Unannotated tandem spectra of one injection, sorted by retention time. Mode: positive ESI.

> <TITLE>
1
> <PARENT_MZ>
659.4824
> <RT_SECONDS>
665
MZ = 125.0785 height = 93
MZ = 176.0676 height = 103
MZ = 177.0007 height = 78
MZ = 222.0489 height = 67
MZ = 259.0930 height = 74
MZ = 273.1794 height = 74
MZ = 283.2769 height = 75
MZ = 298.1395 height = 72
MZ = 315.1484 height = 69
MZ = 315.1859 height = 80
MZ = 317.1368 height = 75
MZ = 380.3202 height = 68
MZ = 432.2124 height = 74
MZ = 591.4938 height = 1000
MZ = 592.5003 height = 265
MZ = 593.4989 height = 242
MZ = 613.4620 height = 71
MZ = 657.4402 height = 134
END

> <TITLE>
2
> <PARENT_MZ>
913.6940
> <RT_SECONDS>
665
MZ = 145.9612 height = 44
MZ = 176.0658 height = 45
MZ = 184.8822 height = 51
MZ = 217.0053 height = 39
MZ = 263.1241 height = 50
MZ = 266.1916 height = 53
MZ = 283.2634 height = 204
MZ = 284.2672 height = 68
MZ = 285.2714 height = 99
MZ = 332.2499 height = 47
MZ = 342.9440 height = 39
MZ = 364.9466 height = 47
MZ = 397.1939 height = 45
MZ = 447.2940 height = 41
MZ = 547.3019 height = 57
MZ = 633.4320 height = 52
MZ = 636.9828 height = 44
MZ = 913.6943 height = 1000
END

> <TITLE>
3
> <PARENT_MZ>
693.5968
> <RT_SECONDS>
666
MZ = 197.0763 height = 60
MZ = 203.0647 height = 76
MZ = 260.0126 height = 83
MZ = 265.2386 height = 66
MZ = 328.2349 height = 77
MZ = 329.1824 height = 57
MZ = 478.8929 height = 58
MZ = 560.5237 height = 60
MZ = 612.9392 height = 60
MZ = 625.0067 height = 76
MZ = 691.3224 height = 82
MZ = 691.5867 height = 904
MZ = 692.0700 height = 67
MZ = 693.5990 height = 1000
END

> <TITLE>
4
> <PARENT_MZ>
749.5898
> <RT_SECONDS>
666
MZ = 221.0762 height = 60
MZ = 222.0822 height = 72
MZ = 249.9221 height = 45
MZ = 261.1019 height = 65
MZ = 284.2354 height = 68
MZ = 306.2067 height = 54
MZ = 343.1289 height = 74
MZ = 446.9839 height = 53
MZ = 479.3365 height = 56
MZ = 630.9991 height = 46
MZ = 636.2413 height = 45
MZ = 745.4949 height = 55
MZ = 746.5645 height = 55
MZ = 746.6147 height = 79
MZ = 747.6099 height = 493
MZ = 749.5858 height = 1000
END

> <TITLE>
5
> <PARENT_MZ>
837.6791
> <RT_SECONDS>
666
MZ = 129.9835 height = 8
MZ = 184.8881 height = 6
MZ = 311.2938 height = 31
MZ = 312.2982 height = 18
MZ = 591.4858 height = 9
MZ = 837.6774 height = 1000
END

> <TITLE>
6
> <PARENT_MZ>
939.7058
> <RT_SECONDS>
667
MZ = 135.0021 height = 45
MZ = 194.1213 height = 48
MZ = 199.0955 height = 41
MZ = 231.0137 height = 40
MZ = 274.2643 height = 44
MZ = 283.2654 height = 67
MZ = 284.2647 height = 86
MZ = 295.1849 height = 40
MZ = 308.9157 height = 41
MZ = 309.2835 height = 49
MZ = 310.2719 height = 44
MZ = 345.1592 height = 46
MZ = 492.9530 height = 35
MZ = 671.0280 height = 59
MZ = 856.5873 height = 39
MZ = 874.3555 height = 37
MZ = 922.0303 height = 49
MZ = 939.7097 height = 1000
END

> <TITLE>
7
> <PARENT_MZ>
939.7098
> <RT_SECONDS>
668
MZ = 283.2544 height = 74
MZ = 309.2763 height = 135
MZ = 310.2903 height = 84
MZ = 326.9473 height = 44
MZ = 366.0510 height = 49
MZ = 378.0133 height = 41
MZ = 548.9716 height = 57
MZ = 841.5618 height = 41
MZ = 869.6798 height = 44
MZ = 935.7423 height = 46
MZ = 939.7156 height = 1000
END

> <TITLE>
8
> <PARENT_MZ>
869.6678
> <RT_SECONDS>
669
MZ = 157.1270 height = 7
MZ = 175.0392 height = 6
MZ = 228.9981 height = 7
MZ = 239.1484 height = 7
MZ = 283.2629 height = 81
MZ = 284.2692 height = 53
MZ = 285.2638 height = 20
MZ = 288.9392 height = 7
MZ = 306.8873 height = 7
MZ = 369.2090 height = 6
MZ = 409.9132 height = 6
MZ = 614.4319 height = 8
MZ = 737.3802 height = 6
MZ = 812.4477 height = 6
MZ = 865.7173 height = 11
MZ = 866.7321 height = 8
MZ = 867.7076 height = 12
MZ = 869.6695 height = 1000
END

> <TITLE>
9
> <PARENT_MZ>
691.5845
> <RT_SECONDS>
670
MZ = 105.0725 height = 50
MZ = 191.0249 height = 27
MZ = 226.9539 height = 29
MZ = 284.2711 height = 40
MZ = 310.2689 height = 40
MZ = 353.2419 height = 26
MZ = 363.1464 height = 40
MZ = 406.1946 height = 34
MZ = 436.3643 height = 30
MZ = 437.2925 height = 29
MZ = 463.3018 height = 27
MZ = 555.4117 height = 27
MZ = 623.4108 height = 27
MZ = 623.4988 height = 55
MZ = 688.5508 height = 26
MZ = 688.6021 height = 82
MZ = 689.4794 height = 33
MZ = 691.5826 height = 1000
END

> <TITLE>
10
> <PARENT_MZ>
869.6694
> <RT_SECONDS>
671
MZ = 145.0602 height = 14
MZ = 188.0722 height = 8
MZ = 247.9681 height = 9
MZ = 255.2274 height = 11
MZ = 275.0583 height = 9
MZ = 275.9823 height = 9
MZ = 283.2628 height = 20
MZ = 284.2648 height = 74
MZ = 285.2675 height = 15
MZ = 312.2951 height = 9
MZ = 326.0008 height = 12
MZ = 479.3416 height = 8
MZ = 584.2428 height = 8
MZ = 705.5977 height = 8
MZ = 865.7053 height = 12
MZ = 866.7416 height = 12
MZ = 867.7382 height = 8
MZ = 869.6700 height = 1000
END

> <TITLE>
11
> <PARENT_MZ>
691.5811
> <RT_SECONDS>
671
MZ = 98.9796 height = 49
MZ = 226.9615 height = 52
MZ = 235.0970 height = 50
MZ = 269.2391 height = 46
MZ = 278.1072 height = 69
MZ = 298.2706 height = 54
MZ = 410.3111 height = 56
MZ = 456.1538 height = 54
MZ = 547.4490 height = 61
MZ = 650.9723 height = 65
MZ = 651.0212 height = 56
MZ = 688.5817 height = 158
MZ = 689.4802 height = 51
MZ = 689.5243 height = 67
MZ = 689.6042 height = 93
MZ = 691.5840 height = 1000
END

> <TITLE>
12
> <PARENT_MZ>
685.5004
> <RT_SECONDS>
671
MZ = 158.9671 height = 96
MZ = 176.0655 height = 111
MZ = 203.0487 height = 102
MZ = 287.0956 height = 87
MZ = 297.2829 height = 83
MZ = 311.2983 height = 68
MZ = 340.3329 height = 63
MZ = 365.1906 height = 67
MZ = 401.2999 height = 105
MZ = 537.2684 height = 55
MZ = 589.0237 height = 68
MZ = 617.5113 height = 1000
MZ = 618.5123 height = 430
MZ = 619.5181 height = 82
MZ = 620.5173 height = 69
MZ = 644.4407 height = 55
MZ = 646.0449 height = 96
MZ = 682.5664 height = 174
END

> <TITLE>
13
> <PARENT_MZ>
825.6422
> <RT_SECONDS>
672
MZ = 133.0869 height = 9
MZ = 193.0898 height = 9
MZ = 210.0538 height = 10
MZ = 232.9855 height = 7
MZ = 258.8689 height = 9
MZ = 283.2622 height = 62
MZ = 284.2626 height = 29
MZ = 285.2631 height = 9
MZ = 312.2997 height = 10
MZ = 313.2717 height = 7
MZ = 414.9676 height = 8
MZ = 442.2301 height = 7
MZ = 505.3712 height = 8
MZ = 607.0219 height = 7
MZ = 617.2764 height = 9
MZ = 718.6000 height = 7
MZ = 821.6649 height = 8
MZ = 825.6426 height = 1000
END

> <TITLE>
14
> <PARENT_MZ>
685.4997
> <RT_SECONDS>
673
MZ = 123.0348 height = 59
MZ = 158.9642 height = 81
MZ = 167.0070 height = 51
MZ = 233.1176 height = 54
MZ = 282.2780 height = 53
MZ = 297.2738 height = 104
MZ = 305.1895 height = 62
MZ = 311.2926 height = 98
MZ = 453.2395 height = 55
MZ = 617.5108 height = 1000
MZ = 618.5185 height = 355
MZ = 619.5255 height = 96
MZ = 682.5724 height = 58
END

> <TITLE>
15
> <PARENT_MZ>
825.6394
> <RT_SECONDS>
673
MZ = 283.2618 height = 34
MZ = 284.2701 height = 12
MZ = 822.6859 height = 8
MZ = 825.6393 height = 1000
END

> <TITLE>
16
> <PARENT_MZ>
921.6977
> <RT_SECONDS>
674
MZ = 176.0632 height = 26
MZ = 185.1123 height = 27
MZ = 195.9853 height = 28
MZ = 226.9579 height = 24
MZ = 309.2765 height = 42
MZ = 310.2807 height = 142
MZ = 317.2099 height = 28
MZ = 337.3088 height = 28
MZ = 359.0258 height = 31
MZ = 601.3690 height = 28
MZ = 700.0115 height = 24
MZ = 770.3441 height = 33
MZ = 853.5052 height = 30
MZ = 883.3816 height = 25
MZ = 919.6271 height = 25
MZ = 921.6984 height = 1000
END

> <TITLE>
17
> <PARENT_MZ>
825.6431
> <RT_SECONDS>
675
MZ = 283.2649 height = 20
MZ = 284.2719 height = 16
MZ = 825.6436 height = 1000
END

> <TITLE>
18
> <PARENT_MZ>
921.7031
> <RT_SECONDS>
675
MZ = 109.1090 height = 19
MZ = 115.0777 height = 33
MZ = 241.1010 height = 18
MZ = 309.2823 height = 105
MZ = 310.2821 height = 58
MZ = 312.2750 height = 19
MZ = 324.9974 height = 18
MZ = 354.9749 height = 21
MZ = 361.1629 height = 18
MZ = 379.2337 height = 20
MZ = 383.1175 height = 17
MZ = 393.0083 height = 16
MZ = 592.4965 height = 26
MZ = 619.5373 height = 18
MZ = 655.4683 height = 18
MZ = 921.6978 height = 1000
END

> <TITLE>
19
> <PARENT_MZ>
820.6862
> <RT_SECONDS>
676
MZ = 95.0833 height = 27
MZ = 255.2351 height = 57
MZ = 281.2415 height = 20
MZ = 283.1901 height = 67
MZ = 283.2654 height = 1000
MZ = 284.2695 height = 185
MZ = 285.2681 height = 33
MZ = 311.2965 height = 40
END

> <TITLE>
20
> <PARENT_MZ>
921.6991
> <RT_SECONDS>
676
MZ = 266.1487 height = 21
MZ = 268.1635 height = 25
MZ = 303.1422 height = 17
MZ = 308.8920 height = 18
MZ = 309.2835 height = 65
MZ = 310.2804 height = 74
MZ = 327.0023 height = 21
MZ = 353.1608 height = 21
MZ = 355.3117 height = 21
MZ = 384.9767 height = 19
MZ = 411.3526 height = 19
MZ = 445.1611 height = 24
MZ = 454.4086 height = 18
MZ = 494.0639 height = 19
MZ = 689.2734 height = 21
MZ = 789.0159 height = 19
MZ = 796.9702 height = 19
MZ = 921.7004 height = 1000
END

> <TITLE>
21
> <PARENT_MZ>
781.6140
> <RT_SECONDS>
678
MZ = 281.2469 height = 5
MZ = 283.2595 height = 36
MZ = 284.2671 height = 17
MZ = 285.2696 height = 15
MZ = 286.0163 height = 5
MZ = 311.2921 height = 7
MZ = 312.2926 height = 7
MZ = 329.1925 height = 6
MZ = 355.1524 height = 6
MZ = 356.0528 height = 5
MZ = 549.3539 height = 5
MZ = 643.5239 height = 18
MZ = 644.4955 height = 9
MZ = 644.5426 height = 7
MZ = 645.5281 height = 8
MZ = 781.6155 height = 1000
END

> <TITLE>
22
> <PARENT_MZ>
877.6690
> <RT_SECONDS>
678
MZ = 147.0802 height = 13
MZ = 173.1297 height = 12
MZ = 254.0144 height = 12
MZ = 283.2653 height = 19
MZ = 291.8447 height = 12
MZ = 303.1451 height = 11
MZ = 309.2745 height = 70
MZ = 310.2794 height = 39
MZ = 311.2960 height = 10
MZ = 355.2079 height = 11
MZ = 438.1910 height = 13
MZ = 457.0685 height = 11
MZ = 457.2644 height = 12
MZ = 569.7416 height = 13
MZ = 643.5334 height = 11
MZ = 875.0494 height = 18
MZ = 875.7159 height = 12
MZ = 877.6743 height = 1000
END

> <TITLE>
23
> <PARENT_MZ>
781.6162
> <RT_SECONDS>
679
MZ = 283.2607 height = 14
MZ = 284.2647 height = 17
MZ = 643.5249 height = 6
MZ = 781.6112 height = 1000
END

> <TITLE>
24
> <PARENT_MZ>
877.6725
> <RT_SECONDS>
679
MZ = 253.0603 height = 6
MZ = 309.2745 height = 41
MZ = 310.2791 height = 24
MZ = 311.2821 height = 8
MZ = 874.7186 height = 10
MZ = 877.6702 height = 1000
END

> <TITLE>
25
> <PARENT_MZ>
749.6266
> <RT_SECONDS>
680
MZ = 147.1142 height = 70
MZ = 151.9475 height = 65
MZ = 192.0306 height = 55
MZ = 203.0659 height = 61
MZ = 205.0388 height = 58
MZ = 215.1400 height = 62
MZ = 249.0219 height = 74
MZ = 259.0488 height = 54
MZ = 270.2282 height = 55
MZ = 298.0485 height = 53
MZ = 311.2921 height = 72
MZ = 373.0877 height = 75
MZ = 387.2206 height = 60
MZ = 408.9848 height = 60
MZ = 427.2412 height = 61
MZ = 746.6329 height = 58
MZ = 747.5927 height = 78
MZ = 749.6226 height = 1000
END

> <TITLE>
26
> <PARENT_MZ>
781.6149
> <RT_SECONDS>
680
MZ = 283.2640 height = 15
MZ = 284.2649 height = 8
MZ = 781.6135 height = 1000
END

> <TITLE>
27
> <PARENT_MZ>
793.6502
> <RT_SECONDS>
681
MZ = 141.0316 height = 9
MZ = 151.9400 height = 9
MZ = 175.0291 height = 6
MZ = 225.1271 height = 7
MZ = 244.0878 height = 9
MZ = 283.2558 height = 18
MZ = 284.2596 height = 7
MZ = 311.2799 height = 9
MZ = 312.2946 height = 14
MZ = 348.0950 height = 8
MZ = 351.1610 height = 8
MZ = 374.0704 height = 12
MZ = 479.0956 height = 7
MZ = 513.2371 height = 10
MZ = 523.4086 height = 7
MZ = 651.4432 height = 7
MZ = 754.0138 height = 9
MZ = 793.6486 height = 1000
END

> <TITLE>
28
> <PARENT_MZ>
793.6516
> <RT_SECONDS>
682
MZ = 311.2957 height = 13
MZ = 312.2979 height = 6
MZ = 313.2959 height = 6
MZ = 793.6517 height = 1000
END

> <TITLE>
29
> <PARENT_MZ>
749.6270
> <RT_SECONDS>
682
MZ = 121.1019 height = 35
MZ = 156.9846 height = 37
MZ = 158.9681 height = 41
MZ = 162.0585 height = 40
MZ = 176.0649 height = 28
MZ = 188.0256 height = 27
MZ = 203.0239 height = 29
MZ = 261.1301 height = 33
MZ = 465.3750 height = 38
MZ = 491.3246 height = 39
MZ = 492.3248 height = 29
MZ = 617.5220 height = 31
MZ = 619.2784 height = 33
MZ = 678.4930 height = 35
MZ = 747.4910 height = 33
MZ = 747.5674 height = 55
MZ = 747.6040 height = 49
MZ = 749.6280 height = 1000
END

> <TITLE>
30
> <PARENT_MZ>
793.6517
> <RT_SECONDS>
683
MZ = 311.2938 height = 9
MZ = 793.6528 height = 1000
END

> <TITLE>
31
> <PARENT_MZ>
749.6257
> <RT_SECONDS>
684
MZ = 142.9411 height = 26
MZ = 185.0917 height = 21
MZ = 230.9850 height = 29
MZ = 283.2704 height = 70
MZ = 284.2748 height = 30
MZ = 333.9729 height = 29
MZ = 344.9770 height = 28
MZ = 395.2040 height = 31
MZ = 439.2585 height = 24
MZ = 452.2656 height = 28
MZ = 456.2178 height = 22
MZ = 491.3316 height = 27
MZ = 523.4694 height = 26
MZ = 585.1865 height = 25
MZ = 617.5074 height = 36
MZ = 747.5513 height = 83
MZ = 747.5980 height = 101
MZ = 749.6246 height = 1000
END

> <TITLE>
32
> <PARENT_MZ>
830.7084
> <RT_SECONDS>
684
MZ = 152.1128 height = 45
MZ = 215.1269 height = 43
MZ = 263.0951 height = 47
MZ = 281.1751 height = 38
MZ = 283.2609 height = 216
MZ = 309.2770 height = 1000
MZ = 310.2841 height = 406
MZ = 311.2955 height = 123
MZ = 468.8614 height = 37
MZ = 603.3279 height = 42
MZ = 691.4163 height = 39
MZ = 697.1492 height = 45
MZ = 792.0535 height = 37
MZ = 793.0163 height = 56
MZ = 826.6492 height = 47
MZ = 827.6686 height = 41
MZ = 828.6988 height = 73
MZ = 830.7029 height = 76
END

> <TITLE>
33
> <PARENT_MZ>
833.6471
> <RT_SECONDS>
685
MZ = 97.1011 height = 7
MZ = 106.9632 height = 7
MZ = 221.1105 height = 6
MZ = 253.0766 height = 7
MZ = 283.2642 height = 18
MZ = 309.2798 height = 37
MZ = 310.2838 height = 23
MZ = 311.2911 height = 13
MZ = 312.2933 height = 5
MZ = 765.5297 height = 6
MZ = 830.7140 height = 10
MZ = 831.6337 height = 9
MZ = 833.6483 height = 1000
END

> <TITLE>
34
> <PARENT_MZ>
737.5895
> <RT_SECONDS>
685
MZ = 283.2599 height = 7
MZ = 284.2685 height = 12
MZ = 737.5885 height = 1000
END

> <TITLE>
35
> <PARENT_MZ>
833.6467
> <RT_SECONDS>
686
MZ = 309.2804 height = 18
MZ = 310.2830 height = 8
MZ = 833.6472 height = 1000
END

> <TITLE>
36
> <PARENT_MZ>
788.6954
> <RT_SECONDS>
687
MZ = 283.2590 height = 26
MZ = 311.2939 height = 1000
MZ = 312.2966 height = 202
MZ = 313.2954 height = 26
END

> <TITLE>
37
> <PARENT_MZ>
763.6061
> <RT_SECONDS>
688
MZ = 211.0932 height = 19
MZ = 283.2641 height = 17
MZ = 284.2619 height = 8
MZ = 310.2744 height = 6
MZ = 505.3525 height = 13
MZ = 506.3519 height = 6
MZ = 507.3611 height = 6
MZ = 760.6683 height = 7
MZ = 761.5883 height = 75
MZ = 763.6049 height = 1000
END

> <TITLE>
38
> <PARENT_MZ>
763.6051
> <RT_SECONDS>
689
MZ = 211.0958 height = 10
MZ = 283.2642 height = 8
MZ = 505.3504 height = 8
MZ = 506.3535 height = 5
MZ = 761.5909 height = 46
MZ = 763.6042 height = 1000
END

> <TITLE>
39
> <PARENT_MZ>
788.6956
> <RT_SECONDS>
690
MZ = 283.2624 height = 44
MZ = 309.2812 height = 42
MZ = 311.2937 height = 1000
MZ = 312.2975 height = 182
MZ = 313.3018 height = 32
END

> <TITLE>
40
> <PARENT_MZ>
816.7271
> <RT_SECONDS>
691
MZ = 142.9398 height = 76
MZ = 194.0429 height = 84
MZ = 226.9544 height = 136
MZ = 244.0603 height = 83
MZ = 283.2524 height = 63
MZ = 309.2767 height = 250
MZ = 310.2834 height = 109
MZ = 311.2920 height = 1000
MZ = 312.2993 height = 481
MZ = 316.1170 height = 69
MZ = 402.9914 height = 71
MZ = 524.3826 height = 88
MZ = 681.3261 height = 63
MZ = 720.1169 height = 76
MZ = 746.6706 height = 64
MZ = 748.9959 height = 77
MZ = 812.5839 height = 66
MZ = 816.7269 height = 243
END

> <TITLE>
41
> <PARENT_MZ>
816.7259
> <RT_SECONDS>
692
MZ = 109.0989 height = 93
MZ = 134.0151 height = 78
MZ = 161.1235 height = 87
MZ = 170.0324 height = 95
MZ = 177.0690 height = 85
MZ = 198.0204 height = 64
MZ = 218.0560 height = 86
MZ = 238.0351 height = 72
MZ = 309.2768 height = 364
MZ = 311.2940 height = 1000
MZ = 312.2975 height = 119
MZ = 339.3177 height = 101
MZ = 437.9957 height = 88
MZ = 463.0022 height = 63
MZ = 479.3272 height = 107
MZ = 582.9714 height = 68
MZ = 587.5670 height = 77
MZ = 811.7359 height = 77
END

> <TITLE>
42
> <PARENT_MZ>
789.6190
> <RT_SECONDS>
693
MZ = 309.2776 height = 6
MZ = 310.2817 height = 7
MZ = 311.2935 height = 189
MZ = 312.2970 height = 35
MZ = 313.2988 height = 6
MZ = 339.3282 height = 7
MZ = 789.6209 height = 1000
END

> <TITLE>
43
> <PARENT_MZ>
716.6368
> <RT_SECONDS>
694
MZ = 133.1036 height = 80
MZ = 161.1310 height = 63
MZ = 168.0562 height = 63
MZ = 193.1143 height = 60
MZ = 216.0720 height = 89
MZ = 252.0270 height = 74
MZ = 255.2242 height = 148
MZ = 264.2813 height = 63
MZ = 283.2641 height = 1000
MZ = 284.2622 height = 188
MZ = 300.2982 height = 96
MZ = 302.2248 height = 86
MZ = 309.2798 height = 258
MZ = 438.3388 height = 90
MZ = 565.4726 height = 78
MZ = 622.0581 height = 63
MZ = 679.0090 height = 63
MZ = 716.6321 height = 85
END

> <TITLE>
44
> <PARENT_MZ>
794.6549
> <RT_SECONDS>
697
MZ = 169.0534 height = 21
MZ = 174.0118 height = 23
MZ = 204.0653 height = 21
MZ = 240.0930 height = 19
MZ = 256.0555 height = 19
MZ = 269.2549 height = 20
MZ = 297.2835 height = 27
MZ = 328.0756 height = 30
MZ = 345.1809 height = 19
MZ = 361.0443 height = 21
MZ = 408.1369 height = 20
MZ = 509.3787 height = 22
MZ = 516.3590 height = 19
MZ = 790.6254 height = 332
MZ = 791.6299 height = 312
MZ = 792.0692 height = 23
MZ = 792.6253 height = 100
MZ = 794.6593 height = 1000
END

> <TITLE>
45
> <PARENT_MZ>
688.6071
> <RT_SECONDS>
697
MZ = 255.2269 height = 51
MZ = 256.2355 height = 32
MZ = 283.2625 height = 1000
MZ = 284.2657 height = 133
MZ = 285.2731 height = 31
MZ = 311.2922 height = 56
MZ = 519.3853 height = 25
END

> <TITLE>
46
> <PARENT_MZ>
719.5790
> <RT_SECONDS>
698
MZ = 719.5781 height = 1000
END

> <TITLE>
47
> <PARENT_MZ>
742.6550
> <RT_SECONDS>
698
MZ = 118.0850 height = 51
MZ = 146.0220 height = 47
MZ = 148.0009 height = 48
MZ = 170.9993 height = 61
MZ = 217.0797 height = 47
MZ = 283.2599 height = 248
MZ = 284.2677 height = 77
MZ = 309.2791 height = 1000
MZ = 310.2827 height = 373
MZ = 311.2968 height = 292
MZ = 312.2944 height = 66
MZ = 333.0948 height = 47
MZ = 387.2142 height = 61
MZ = 405.2827 height = 46
MZ = 446.3693 height = 52
MZ = 473.2379 height = 55
MZ = 479.3351 height = 47
MZ = 671.9627 height = 46
END

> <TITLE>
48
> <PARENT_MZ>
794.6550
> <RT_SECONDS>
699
MZ = 189.0183 height = 39
MZ = 196.9803 height = 41
MZ = 198.9728 height = 39
MZ = 218.0804 height = 46
MZ = 226.9538 height = 93
MZ = 245.1596 height = 52
MZ = 286.9995 height = 45
MZ = 387.2629 height = 41
MZ = 397.3129 height = 55
MZ = 495.2740 height = 40
MZ = 556.0031 height = 58
MZ = 602.8912 height = 49
MZ = 632.4884 height = 49
MZ = 790.6200 height = 385
MZ = 791.6313 height = 470
MZ = 792.4484 height = 57
MZ = 792.6268 height = 298
MZ = 794.6533 height = 1000
END

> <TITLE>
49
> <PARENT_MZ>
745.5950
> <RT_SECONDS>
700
MZ = 284.2664 height = 5
MZ = 309.2784 height = 19
MZ = 311.2934 height = 73
MZ = 312.3012 height = 18
MZ = 745.5953 height = 1000
END

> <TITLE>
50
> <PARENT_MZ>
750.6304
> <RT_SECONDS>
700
MZ = 243.2090 height = 11
MZ = 283.2605 height = 10
MZ = 311.2917 height = 12
MZ = 312.3101 height = 13
MZ = 705.5184 height = 11
MZ = 746.6031 height = 179
MZ = 747.5120 height = 11
MZ = 747.6036 height = 252
MZ = 748.5097 height = 10
MZ = 748.6075 height = 84
MZ = 750.6307 height = 1000
END

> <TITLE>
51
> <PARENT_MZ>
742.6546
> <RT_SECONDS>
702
MZ = 283.2694 height = 56
MZ = 309.2790 height = 713
MZ = 310.2834 height = 165
MZ = 311.2943 height = 1000
MZ = 312.2986 height = 137
END

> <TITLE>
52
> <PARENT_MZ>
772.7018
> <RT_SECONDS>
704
MZ = 217.0724 height = 52
MZ = 219.0538 height = 77
MZ = 231.1166 height = 55
MZ = 237.1583 height = 65
MZ = 265.2472 height = 52
MZ = 267.2024 height = 56
MZ = 275.0835 height = 65
MZ = 283.2689 height = 301
MZ = 311.2952 height = 1000
MZ = 312.2936 height = 282
MZ = 328.9953 height = 69
MZ = 337.3232 height = 53
MZ = 446.9861 height = 58
MZ = 476.2229 height = 58
MZ = 501.0840 height = 62
MZ = 600.9755 height = 98
MZ = 605.5538 height = 53
MZ = 772.6940 height = 56
END

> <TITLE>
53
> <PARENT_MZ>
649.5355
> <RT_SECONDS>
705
MZ = 649.5357 height = 1000
END

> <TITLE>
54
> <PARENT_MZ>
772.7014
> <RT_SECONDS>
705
MZ = 149.0501 height = 63
MZ = 151.9859 height = 49
MZ = 157.0796 height = 68
MZ = 167.0569 height = 52
MZ = 214.9816 height = 51
MZ = 218.0220 height = 50
MZ = 223.0612 height = 50
MZ = 239.0910 height = 60
MZ = 253.1548 height = 50
MZ = 286.9914 height = 67
MZ = 304.9707 height = 56
MZ = 309.2779 height = 54
MZ = 311.2940 height = 1000
MZ = 312.2975 height = 197
MZ = 341.2288 height = 53
MZ = 394.2889 height = 68
MZ = 705.5822 height = 93
MZ = 705.6673 height = 48
END

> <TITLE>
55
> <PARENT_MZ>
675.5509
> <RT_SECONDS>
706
MZ = 117.9595 height = 15
MZ = 142.9368 height = 19
MZ = 178.0157 height = 13
MZ = 184.8866 height = 15
MZ = 191.1153 height = 14
MZ = 209.0117 height = 17
MZ = 235.1201 height = 18
MZ = 255.2294 height = 13
MZ = 309.2756 height = 17
MZ = 329.2187 height = 13
MZ = 333.1616 height = 13
MZ = 338.9764 height = 12
MZ = 393.8878 height = 12
MZ = 400.9961 height = 14
MZ = 442.2972 height = 11
MZ = 626.9620 height = 13
MZ = 673.5995 height = 12
MZ = 675.5513 height = 1000
END

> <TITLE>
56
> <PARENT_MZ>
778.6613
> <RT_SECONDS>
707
MZ = 240.0972 height = 38
MZ = 276.0900 height = 39
MZ = 277.1060 height = 44
MZ = 309.2765 height = 71
MZ = 310.2860 height = 40
MZ = 311.2939 height = 38
MZ = 327.2288 height = 34
MZ = 356.0744 height = 38
MZ = 453.1141 height = 37
MZ = 521.3866 height = 45
MZ = 604.9544 height = 53
MZ = 711.4240 height = 35
MZ = 774.6484 height = 43
MZ = 774.7295 height = 51
MZ = 775.6486 height = 243
MZ = 776.3394 height = 38
MZ = 776.6451 height = 196
MZ = 778.6617 height = 1000
END

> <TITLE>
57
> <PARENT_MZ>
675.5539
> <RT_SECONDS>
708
MZ = 117.9604 height = 9
MZ = 174.9540 height = 6
MZ = 175.0857 height = 7
MZ = 176.0608 height = 8
MZ = 232.0048 height = 6
MZ = 275.1620 height = 8
MZ = 283.2561 height = 9
MZ = 295.1170 height = 7
MZ = 309.2735 height = 6
MZ = 310.2862 height = 11
MZ = 311.2786 height = 7
MZ = 323.2942 height = 11
MZ = 326.0193 height = 6
MZ = 510.1986 height = 8
MZ = 605.5461 height = 7
MZ = 611.4863 height = 8
MZ = 613.2463 height = 6
MZ = 675.5540 height = 1000
END

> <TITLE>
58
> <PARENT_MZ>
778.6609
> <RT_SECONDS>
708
MZ = 213.0123 height = 48
MZ = 221.0841 height = 44
MZ = 225.0483 height = 33
MZ = 227.0200 height = 31
MZ = 273.2509 height = 29
MZ = 309.2779 height = 67
MZ = 313.2946 height = 29
MZ = 339.1077 height = 34
MZ = 341.0188 height = 35
MZ = 350.2776 height = 55
MZ = 399.1704 height = 35
MZ = 431.0081 height = 40
MZ = 576.9922 height = 33
MZ = 603.4101 height = 33
MZ = 611.0323 height = 40
MZ = 775.6412 height = 261
MZ = 776.6484 height = 175
MZ = 778.6586 height = 1000
END

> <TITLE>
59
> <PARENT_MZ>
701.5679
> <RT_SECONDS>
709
MZ = 124.1184 height = 28
MZ = 175.0306 height = 26
MZ = 190.0139 height = 24
MZ = 283.2598 height = 107
MZ = 297.0790 height = 31
MZ = 304.8510 height = 35
MZ = 305.9970 height = 24
MZ = 309.2759 height = 78
MZ = 311.2804 height = 29
MZ = 373.0734 height = 25
MZ = 413.2329 height = 34
MZ = 464.9568 height = 27
MZ = 465.0317 height = 33
MZ = 517.1315 height = 35
MZ = 632.9971 height = 35
MZ = 661.0059 height = 26
MZ = 697.0988 height = 23
MZ = 701.5681 height = 1000
END

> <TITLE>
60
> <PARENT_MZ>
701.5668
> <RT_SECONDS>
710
MZ = 138.0187 height = 16
MZ = 176.1605 height = 15
MZ = 198.9944 height = 25
MZ = 238.2509 height = 14
MZ = 283.2706 height = 16
MZ = 301.0951 height = 13
MZ = 311.2890 height = 31
MZ = 313.2734 height = 19
MZ = 327.0955 height = 14
MZ = 411.1716 height = 18
MZ = 419.2034 height = 23
MZ = 469.3535 height = 15
MZ = 514.2794 height = 17
MZ = 518.4614 height = 14
MZ = 549.4955 height = 14
MZ = 635.5120 height = 18
MZ = 664.9932 height = 16
MZ = 701.5707 height = 1000
END

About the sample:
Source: Actinomycetes
Title: T ISH SEVEN STRAIN MODELLING
